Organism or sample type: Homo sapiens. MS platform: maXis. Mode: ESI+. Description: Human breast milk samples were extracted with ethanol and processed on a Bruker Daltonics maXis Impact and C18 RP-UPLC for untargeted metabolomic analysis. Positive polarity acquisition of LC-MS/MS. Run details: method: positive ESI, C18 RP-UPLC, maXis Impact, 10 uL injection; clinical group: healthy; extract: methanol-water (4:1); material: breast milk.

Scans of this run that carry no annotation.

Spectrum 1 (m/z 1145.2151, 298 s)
183.1483	43
198.1237	17
211.1462	37
226.1185	100
226.1557	18
257.1263	17
309.1553	24
323.1739	36
327.1694	19
356.1941	17
388.1644	22
436.2560	32
470.2386	32
598.3052	40
624.3673	26
862.4768	36
1059.6224	28
1143.6481	25

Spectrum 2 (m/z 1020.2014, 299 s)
183.1487	49
197.1286	17
211.1439	35
212.1458	16
217.1351	21
226.1190	100
226.1515	17
245.1307	18
323.1733	40
327.1692	30
354.1732	21
366.1379	22
436.2586	18
511.2849	21
566.3262	17
598.3142	17
624.3663	22
776.4655	16

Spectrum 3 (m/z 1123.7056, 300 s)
183.1488	52
197.1273	23
211.1426	42
217.1348	25
226.1196	100
323.1722	50
354.1763	21
426.2369	20
436.2507	38
440.2480	22
448.2292	20
470.2558	20
511.2877	28
598.3046	36
624.3659	19
640.3754	30
697.3700	21
1059.6317	20

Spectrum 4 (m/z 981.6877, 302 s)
115.0858	17
183.1494	56
198.1258	19
199.1112	15
211.1451	43
226.1193	100
240.0984	13
323.1724	18
327.1682	13
339.2023	16
354.1796	21
436.2510	25
453.2468	18
470.2461	16
511.2828	18
598.2961	13
624.3646	22
625.3746	15

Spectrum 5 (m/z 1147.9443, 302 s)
101.0710	16
169.0979	24
183.1497	35
198.1211	22
211.1431	49
226.1191	100
260.1101	16
268.1658	19
323.1694	23
340.1639	16
354.1752	17
410.2373	24
436.2592	29
453.2438	18
470.2453	17
578.2960	16
624.3656	23
1143.6326	16

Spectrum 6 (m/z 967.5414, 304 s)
129.1011	17
169.1326	19
183.1493	42
211.1422	50
217.1350	19
226.1178	100
226.1555	17
227.1199	14
233.1302	15
323.1717	18
327.1681	17
354.1764	33
410.2414	16
436.2557	20
453.2436	15
511.2860	15
604.3240	16
624.3672	16

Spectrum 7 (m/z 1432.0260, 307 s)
183.1132	14
183.1477	24
198.1172	19
211.1423	22
226.1176	100
268.1672	14
294.1789	18
323.1701	40
325.1852	16
327.1608	15
436.2518	30
452.2939	15
507.2254	17
511.2894	33
598.2974	21
624.3724	20
666.3595	14
862.4706	17

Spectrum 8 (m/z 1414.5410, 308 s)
183.1486	18
211.1444	18
226.1187	83
268.1639	14
309.1810	14
310.2133	15
341.1819	100
342.1805	18
436.2549	37
470.2461	15
624.3682	22
788.4126	16
905.4769	25
1059.6154	17
1245.6494	18
1245.6929	17
1246.6508	18
1246.7170	13

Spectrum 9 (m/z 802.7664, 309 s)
110.0726	18
183.1484	39
185.0932	15
198.1271	27
211.1450	43
212.1467	20
217.1342	24
226.1172	100
226.1530	21
227.1249	16
228.1316	27
323.1707	36
354.1721	17
397.2244	16
438.7539	20
444.2396	31
484.7894	15
574.8301	15

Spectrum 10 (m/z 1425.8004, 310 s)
183.1492	33
211.1450	41
226.1179	100
227.1203	26
257.1260	27
339.2033	20
408.2604	20
436.2571	60
437.2578	31
487.2643	20
511.2904	24
598.2944	24
624.3730	26
640.3914	21
697.3638	22
1190.1556	22
1190.6587	20
1190.9067	22

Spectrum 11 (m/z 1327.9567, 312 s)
211.1420	57
226.1199	100
260.1061	31
268.1291	53
286.1385	69
323.1723	39
327.1674	29
371.2299	31
381.2124	51
399.2242	67
436.2544	70
440.2552	31
470.2399	36
511.2877	61
598.2953	38
624.3622	38
905.4599	30
1059.6168	44

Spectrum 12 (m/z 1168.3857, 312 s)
183.1479	62
211.1441	55
226.1200	100
226.1537	22
323.1728	34
354.1755	18
426.2312	18
436.2567	33
470.2467	19
511.2873	21
598.3054	37
624.3727	26
640.3684	21
697.3627	19
753.4390	28
893.9832	20
1059.6244	21
1143.6475	17
